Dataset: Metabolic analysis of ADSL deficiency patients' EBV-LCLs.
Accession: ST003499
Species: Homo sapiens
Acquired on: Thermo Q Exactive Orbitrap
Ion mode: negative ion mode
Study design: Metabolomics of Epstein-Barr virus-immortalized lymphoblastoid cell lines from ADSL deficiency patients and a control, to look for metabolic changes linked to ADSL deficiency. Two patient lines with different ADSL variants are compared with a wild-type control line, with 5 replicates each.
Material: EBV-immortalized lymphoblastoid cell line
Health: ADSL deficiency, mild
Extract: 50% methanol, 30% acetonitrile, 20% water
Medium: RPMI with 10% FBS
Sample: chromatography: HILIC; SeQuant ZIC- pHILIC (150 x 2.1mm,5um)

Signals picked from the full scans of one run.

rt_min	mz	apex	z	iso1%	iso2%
0.08	273.883	9.2e4	-	-	-
0.21	73.030	4.4e5	-	-	-
0.23	103.999	5.0e5	-	-	-
0.25	80.917	2.3e5	-	-	-
0.27	144.975	4.6e5	-	-	-
0.33	125.900	1.3e5	-	-	-
0.35	103.999	5.3e5	-	-	-
0.37	154.943	8.7e4	-	-	-
0.37	212.835	5.4e4	-	-	-
0.44	142.051	1.1e5	-	-	-
0.48	80.917	2.3e5	-	-	-
0.50	102.056	5.3e5	-	-	-
0.50	125.900	1.1e5	-	-	-
0.55	219.144	7.4e4	-	-	-
0.59	156.943	8.8e4	-	-	-
0.63	103.999	4.5e5	-	-	-
0.63	219.210	6.6e4	-	-	-
0.65	115.040	3.7e5	-	-	-
0.69	125.900	1.1e5	-	-	-
0.69	142.051	9.6e4	-	-	-
0.69	196.867	7.8e4	-	-	-
0.71	73.030	4.7e5	-	-	-
0.74	141.924	4.9e4	-	-	-
0.76	103.999	5.5e5	-	-	-
0.76	144.975	5.2e5	-	-	-
0.78	80.917	2.4e5	-	-	-
0.80	142.051	1.1e5	-	-	-
0.80	125.900	1.1e5	-	-	-
0.84	78.919	2.2e5	-	-	-
0.86	103.999	5.4e5	-	-	-
0.86	125.900	1.1e5	-	-	-
0.91	222.765	9.0e4	-	-	-
0.91	219.161	5.6e4	-	-	-
0.93	73.030	4.2e5	-	-	-
0.97	107.934	1.9e5	-	-	-
0.97	194.869	9.4e4	-	-	-
0.97	214.833	6.4e4	-	-	-
0.99	224.763	6.8e4	-	-	-
1.03	105.936	4.0e5	-	-	-
1.05	103.999	5.3e5	-	-	-
1.08	176.817	6.0e4	-	-	-
1.10	144.975	4.7e5	-	-	-
1.12	132.929	5.8e4	-	-	-
1.12	219.190	5.7e4	-	-	-
1.14	80.917	2.5e5	-	-	-
1.14	178.815	9.6e4	-	-	-
1.14	99.020	5.0e4	-	-	-
1.18	175.061	8.3e4	-	-	-
1.20	144.975	6.2e5	-	-	-
1.20	143.916	4.5e5	-	-	-
1.20	134.895	4.0e5	-	-	-
1.20	99.926	2.0e5	-	-	-
1.20	96.959	1.7e5	-	-	-
1.20	173.045	1.6e5	-	-	-
1.20	269.103	1.5e5	-	-	-
1.20	243.088	1.2e5	-	-	-
1.20	109.041	9.6e4	-	-	-
1.20	185.046	9.5e4	-	-	-
1.20	330.172	9.3e4	-	-	-
1.20	297.135	9.0e4	-	-	-
1.20	219.143	8.7e4	-	-	-
1.20	386.183	8.7e4	-	-	-
1.20	223.109	8.3e4	-	-	-
1.20	225.077	8.3e4	-	-	-
1.20	226.109	7.7e4	-	-	-
1.20	197.093	7.4e4	-	-	-
1.20	215.056	7.4e4	-	-	-
1.20	240.088	7.1e4	-	-	-
1.20	207.087	6.9e4	-	-	-
1.20	283.119	6.7e4	-	-	-
1.20	311.114	6.6e4	-	-	-
1.20	241.072	6.0e4	-	-	-
1.20	198.077	5.6e4	-	-	-
1.20	209.082	5.6e4	-	-	-
1.20	238.122	5.1e4	-	-	-
1.20	193.087	5.0e4	-	-	-
1.20	245.103	4.9e4	-	-	-
1.22	125.900	2.2e5	-	-	-
1.22	381.204	1.6e5	-	-	-
1.22	273.127	1.3e5	-	-	-
1.22	305.176	1.1e5	-	-	-
1.22	325.156	5.4e4	-	-	-
1.22	239.093	5.2e4	-	-	-
1.24	812.547	6.0e5	1	46	-
1.24	773.535	4.5e5	-	-	-
1.24	814.562	4.1e5	1	51	30
1.24	775.551	4.0e5	-	-	-
1.24	810.530	3.2e5	-	-	-
1.24	489.278	2.1e5	-	-	-
1.24	833.521	1.9e5	-	-	-
1.24	857.520	1.7e5	1	60	-
1.24	535.284	1.7e5	-	-	-
1.24	393.769	1.7e5	2	48	-
1.24	745.505	1.6e5	-	-	-
1.24	465.305	1.6e5	-	-	-
1.24	666.061	1.4e5	-	-	-
1.24	842.593	1.3e5	-	-	-
1.24	719.488	1.1e5	-	-	-
1.24	832.514	7.6e4	-	-	-
1.26	425.259	3.9e5	1	29	-
1.26	859.535	3.0e5	1	58	-
1.26	441.254	2.5e5	-	-	-
1.26	673.482	2.4e5	1	57	-
1.26	421.227	1.7e5	1	42	-
1.26	732.483	1.6e5	-	-	-
1.26	758.499	1.5e5	-	-	-
1.26	513.310	1.4e5	-	-	-
1.26	485.280	1.3e5	-	-	-
1.26	802.562	1.1e5	-	-	-
1.26	349.242	9.8e4	-	-	-
1.26	383.354	9.6e4	-	-	-
1.26	873.552	7.4e4	-	-	-
1.26	298.047	7.3e4	-	-	-
1.26	367.359	6.3e4	-	-	-
1.26	807.503	5.5e4	-	-	-
1.29	321.211	5.7e5	1	22	-
1.29	397.227	5.5e5	1	20	-
1.29	750.544	5.2e5	1	47	-
1.29	774.544	4.8e5	-	-	-
1.29	767.543	4.1e5	-	-	-
1.29	768.558	3.7e5	1	50	-
1.29	776.558	3.5e5	-	-	-
1.29	772.529	2.6e5	-	-	-
1.29	469.285	2.5e5	-	-	-
1.29	305.216	2.1e5	-	-	-
1.29	556.449	2.1e5	-	-	-
1.29	770.570	1.7e5	-	-	-
1.29	223.029	1.6e5	-	-	-
1.29	646.616	1.4e5	-	-	-
1.29	388.253	1.2e5	-	-	-
1.29	896.602	1.2e5	-	-	-
1.29	720.497	1.1e5	-	-	-
1.29	699.499	1.1e5	1	44	-
1.29	721.504	1.1e5	-	-	-
1.29	397.333	1.0e5	-	-	-
1.29	355.322	9.2e4	-	-	-
1.29	387.186	9.1e4	-	-	-
1.29	365.343	7.7e4	-	-	-
1.29	646.455	7.3e4	-	-	-
1.31	716.525	6.6e5	1	44	11
1.31	722.515	6.2e5	1	47	-
1.31	764.521	4.2e5	1	40	-
1.31	321.220	3.5e5	-	-	-
1.31	528.418	3.5e5	1	43	-
1.31	868.573	2.9e5	-	-	-
1.31	714.509	2.8e5	1	43	-
1.31	655.423	2.7e5	1	54	-
1.31	688.493	2.1e5	1	47	-
1.31	740.526	2.0e5	1	38	-
1.31	313.079	2.0e5	-	-	-
1.31	738.509	1.7e5	-	-	-
1.31	894.588	1.7e5	-	-	-
1.31	700.437	1.7e5	-	-	-
1.31	327.149	1.6e5	-	-	-
1.31	279.164	1.4e5	-	-	-
1.31	843.560	1.2e5	-	-	-
1.31	333.208	1.2e5	-	-	-
1.31	96.960	1.2e5	-	-	-
1.31	684.428	1.1e5	-	-	-
1.31	319.232	1.1e5	-	-	-
1.31	307.265	1.0e5	-	-	-
1.31	828.578	9.7e4	-	-	-
1.31	831.596	8.9e4	-	-	-
1.31	355.286	8.7e4	-	-	-
1.33	698.559	5.3e5	1	49	15
1.33	291.200	3.6e5	-	-	-
1.33	297.244	3.2e5	-	-	-
1.33	870.588	3.0e5	1	66	-
1.33	374.171	2.4e5	-	-	-
1.33	309.280	2.0e5	-	-	-
1.33	686.422	1.9e5	-	-	-
1.33	248.080	1.7e5	-	-	-
1.33	96.959	1.6e5	-	-	-
1.33	714.454	1.5e5	-	-	-
1.33	114.936	1.3e5	-	-	-
1.33	852.578	9.3e4	-	-	-
1.33	369.302	8.6e4	-	-	-
1.33	221.155	8.6e4	-	-	-
1.33	778.526	7.1e4	-	-	-
1.35	185.082	4.6e5	-	-	-
1.35	241.217	4.4e5	-	-	-
1.35	872.604	2.8e5	1	47	-
1.35	279.233	2.7e5	-	-	-
1.35	700.530	2.5e5	-	-	-
1.35	209.086	2.5e5	-	-	-
1.35	299.259	2.5e5	-	-	-
1.35	866.558	2.0e5	1	51	-
1.35	279.127	1.8e5	-	-	-
1.35	281.143	1.8e5	-	-	-
1.35	780.577	1.8e5	-	-	-
1.35	534.490	1.6e5	-	-	-
1.35	388.157	1.5e5	-	-	-
1.35	834.588	1.4e5	-	-	-
1.35	326.234	1.1e5	-	-	-
1.35	265.125	6.9e4	-	-	-
1.37	251.096	5.3e5	-	-	-
1.37	253.218	3.2e5	1	25	-
1.37	271.228	3.2e5	-	-	-
1.37	842.557	2.8e5	-	-	-
1.37	336.328	2.8e5	-	-	-
1.37	806.558	2.6e5	1	51	-
1.37	269.212	2.4e5	-	-	-
1.37	269.249	2.2e5	-	-	-
1.37	724.529	2.2e5	-	-	-
1.37	869.576	1.7e5	-	-	-
1.37	832.572	1.6e5	1	61	-
1.37	807.597	1.5e5	-	-	-
1.37	130.931	1.5e5	-	-	-
1.37	207.139	1.4e5	-	-	-
1.37	241.145	1.4e5	-	-	-
1.37	311.100	1.2e5	-	-	-
1.37	726.545	1.2e5	-	-	-
1.37	777.563	1.2e5	-	-	-
1.37	830.593	1.1e5	-	-	-
1.37	892.572	1.1e5	-	-	-
1.37	295.228	1.0e5	-	-	-
1.37	256.192	9.8e4	-	-	-
1.37	854.593	9.1e4	-	-	-
1.37	898.618	8.0e4	-	-	-
1.37	897.607	7.0e4	-	-	-
1.39	417.251	6.2e5	1	26	-
1.39	844.573	5.6e5	1	45	-
1.39	778.563	3.0e5	1	59	-
1.39	125.900	2.9e5	-	-	-
1.39	874.619	2.8e5	1	45	-
1.39	318.905	2.7e5	-	-	-
1.39	804.578	2.6e5	1	47	-
1.39	93.564	2.5e5	-	-	-
1.39	213.186	2.5e5	-	-	-
1.39	316.908	2.1e5	-	-	-
1.39	645.451	1.5e5	-	-	-
1.39	738.493	1.4e5	-	-	-
1.39	289.179	1.2e5	-	-	-
1.39	358.213	1.1e5	-	-	-
1.39	313.239	1.1e5	-	-	-
1.39	832.609	9.7e4	-	-	-
1.39	761.548	8.5e4	-	-	-
1.39	240.059	8.3e4	-	-	-
1.41	269.140	2.1e5	-	-	-
1.41	315.254	1.6e5	-	-	-
1.41	320.902	1.4e5	-	-	-
1.41	816.542	1.3e5	1	65	-
1.41	780.542	1.3e5	-	-	-
1.41	311.223	1.1e5	-	-	-
1.41	396.227	1.1e5	-	-	-
1.41	434.267	9.2e4	-	-	-
1.41	873.672	7.8e4	-	-	-
1.41	524.300	6.3e4	-	-	-
1.43	253.145	5.2e5	-	-	-
1.43	239.060	4.1e5	-	-	-
1.43	185.155	2.8e5	-	-	-
1.43	193.100	2.8e5	-	-	-
1.43	311.187	2.7e5	-	-	-
1.43	806.592	2.5e5	-	-	-
1.43	498.290	2.1e5	-	-	-
1.43	599.321	2.0e5	-	-	-
1.43	860.608	1.6e5	-	-	-
1.43	239.129	1.5e5	-	-	-
1.43	283.155	1.2e5	-	-	-
1.43	781.582	8.8e4	-	-	-
1.43	835.592	7.7e4	-	-	-
1.43	278.249	7.6e4	-	-	-
1.43	449.204	7.3e4	-	-	-
1.43	325.167	6.4e4	-	-	-
1.45	205.160	3.1e5	-	-	-
1.45	410.223	1.7e5	-	-	-
1.45	464.315	1.5e5	-	-	-
1.45	752.551	1.3e5	-	-	-
1.45	482.255	1.3e5	1	50	-
1.45	811.499	1.3e5	-	-	-
1.45	219.166	1.2e5	-	-	-
1.45	271.155	9.5e4	-	-	-
1.45	299.187	9.0e4	-	-	-
1.45	374.185	6.5e4	-	-	-
1.45	137.024	6.4e4	-	-	-
1.47	480.310	3.5e5	1	31	-
1.47	211.134	3.3e5	-	-	-
1.47	708.345	2.3e5	-	-	-
1.47	127.897	1.7e5	-	-	-
1.47	116.935	6.1e4	-	-	-
1.49	436.283	2.6e5	-	-	-
1.49	582.342	2.1e5	-	-	-
1.49	273.135	1.9e5	-	-	-
1.49	155.108	1.4e5	-	-	-
1.49	373.188	8.7e4	-	-	-
1.49	291.125	8.0e4	-	-	-
1.49	93.019	7.0e4	-	-	-
1.51	584.358	2.3e5	-	-	-
1.51	478.295	1.4e5	-	-	-
1.51	452.279	1.3e5	-	-	-
1.51	169.123	8.7e4	-	-	-
1.51	71.014	7.0e4	-	-	-
1.51	331.176	6.8e4	-	-	-
1.54	556.326	3.9e5	1	30	-
1.54	307.112	2.6e5	-	-	-
1.54	329.161	1.1e5	-	-	-
1.54	323.234	1.1e5	-	-	-
1.54	211.098	1.0e5	-	-	-
1.54	309.219	9.8e4	-	-	-
1.54	568.363	6.8e4	-	-	-
1.56	185.118	1.3e5	-	-	-
1.56	448.308	1.2e5	-	-	-
1.56	219.164	1.1e5	-	-	-
1.56	166.040	1.1e5	-	-	-
1.56	253.108	8.0e4	-	-	-
1.58	125.900	2.8e5	-	-	-
1.58	307.167	2.1e5	-	-	-
1.58	386.183	8.8e4	-	-	-
1.58	130.095	8.2e4	-	-	-
1.58	542.347	7.6e4	-	-	-
1.58	108.022	7.0e4	-	-	-
1.60	171.103	6.4e5	-	-	-
1.60	241.108	1.8e5	-	-	-
1.60	170.119	1.6e5	-	-	-
1.60	257.140	1.3e5	-	-	-
1.60	239.093	1.3e5	-	-	-
1.60	299.150	1.1e5	-	-	-
1.60	255.124	1.1e5	-	-	-
1.60	219.186	1.1e5	-	-	-
1.60	341.281	1.0e5	-	-	-
1.60	260.129	1.0e5	-	-	-
1.60	183.103	9.8e4	-	-	-
1.60	187.007	9.4e4	-	-	-
1.60	141.056	9.2e4	-	-	-
1.60	303.233	8.9e4	-	-	-
1.60	151.076	8.2e4	-	-	-
1.60	196.867	7.6e4	-	-	-
1.62	215.093	5.8e5	-	-	-
1.62	155.071	2.1e5	-	-	-
1.62	199.098	2.1e5	-	-	-
1.62	229.108	1.9e5	-	-	-
1.62	223.109	1.6e5	-	-	-
1.62	211.061	1.5e5	-	-	-
1.62	275.114	1.3e5	-	-	-
1.62	225.077	1.3e5	-	-	-
1.62	153.092	1.2e5	-	-	-
1.62	229.145	1.2e5	-	-	-
1.62	197.082	1.2e5	-	-	-
1.62	315.182	1.1e5	-	-	-
1.62	612.377	1.0e5	-	-	-
1.62	169.051	9.7e4	-	-	-
1.62	167.071	9.7e4	-	-	-
1.62	341.161	9.4e4	-	-	-
1.62	287.150	9.2e4	-	-	-
1.62	331.140	8.5e4	-	-	-
1.62	225.113	7.6e4	-	-	-
1.62	145.087	7.5e4	-	-	-
1.64	188.093	6.3e5	-	-	-
1.64	201.077	5.7e5	-	-	-
1.64	245.103	5.7e5	-	-	-
1.64	236.093	5.5e5	-	-	-
1.64	233.103	3.7e5	-	-	-
1.64	220.065	3.6e5	-	-	-
1.64	243.087	3.4e5	-	-	-
1.64	231.087	3.4e5	-	-	-
1.64	213.077	3.4e5	-	-	-
1.64	199.061	3.3e5	-	-	-
1.64	170.082	3.0e5	-	-	-
1.64	227.093	2.5e5	-	-	-
1.64	243.124	2.5e5	-	-	-
1.64	259.119	2.2e5	-	-	-
1.64	229.072	2.2e5	-	-	-
1.64	271.119	2.1e5	-	-	-
1.64	257.103	2.1e5	-	-	-
1.64	227.129	2.0e5	-	-	-
1.64	158.082	1.9e5	-	-	-
1.64	287.114	1.8e5	-	-	-
1.64	273.098	1.7e5	-	-	-
1.64	217.072	1.6e5	-	-	-
1.64	203.093	1.6e5	-	-	-
1.64	311.114	1.6e5	-	-	-
1.64	226.109	1.6e5	-	-	-
1.64	185.046	1.6e5	-	-	-
1.64	255.088	1.6e5	-	-	-
1.64	217.108	1.6e5	-	-	-
1.64	315.146	1.5e5	-	-	-
1.64	187.098	1.5e5	-	-	-
1.64	296.114	1.5e5	-	-	-
1.64	313.130	1.5e5	-	-	-
1.64	301.130	1.5e5	-	-	-
1.64	183.066	1.5e5	-	-	-
1.64	285.135	1.5e5	-	-	-
1.64	259.082	1.5e5	-	-	-
1.64	297.135	1.4e5	-	-	-
1.64	289.130	1.4e5	-	-	-
1.64	267.124	1.4e5	-	-	-
1.64	269.103	1.4e5	-	-	-
1.64	199.007	1.4e5	-	-	-
1.64	182.046	1.3e5	-	-	-
1.64	172.098	1.3e5	-	-	-
1.64	131.071	1.3e5	-	-	-
1.64	215.129	1.2e5	-	-	-
1.64	317.125	1.2e5	-	-	-
1.64	261.135	1.2e5	-	-	-
1.64	283.119	1.2e5	-	-	-
1.64	285.098	1.2e5	-	-	-
1.64	219.087	1.2e5	-	-	-
1.64	224.093	1.2e5	-	-	-
1.64	241.072	1.1e5	-	-	-
1.64	173.082	1.0e5	-	-	-
